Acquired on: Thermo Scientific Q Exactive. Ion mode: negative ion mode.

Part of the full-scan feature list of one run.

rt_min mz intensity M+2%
6.97 481.323 3.0e5 -
6.97 443.991 2.8e5 -
6.97 783.672 2.4e5 -
6.97 326.487 2.4e5 -
6.97 543.493 2.3e5 -
6.97 178.051 2.3e5 -
6.97 359.979 2.2e5 -
6.97 446.653 2.1e5 -
6.97 622.000 2.1e5 -
6.97 677.000 2.0e5 53
6.97 550.662 2.0e5 -
6.97 595.498 2.0e5 -
6.97 606.329 2.0e5 -
6.97 405.992 1.9e5 -
6.97 501.653 1.9e5 -
6.97 640.999 1.9e5 -
6.97 659.998 1.8e5 -
6.97 425.657 1.8e5 -
6.97 588.661 1.8e5 -
6.97 518.655 1.7e5 -
6.97 765.339 1.7e5 -
6.97 660.663 1.7e5 -
6.97 409.321 1.7e5 -
6.97 514.661 1.6e5 -
6.97 640.333 1.6e5 -
6.97 408.655 1.5e5 -
6.97 801.340 1.5e5 -
6.97 676.335 1.4e5 -
6.97 571.991 1.4e5 -
6.97 675.668 1.4e5 -
6.97 874.007 1.3e5 -
6.97 731.334 1.3e5 -
6.97 658.001 1.3e5 -
6.97 800.008 1.2e5 -
6.97 567.997 1.2e5 -
6.97 943.013 1.1e5 -
6.97 624.662 1.1e5 -
6.97 644.327 1.0e5 -
6.97 768.002 1.0e5 -
6.97 926.344 9.6e4 -
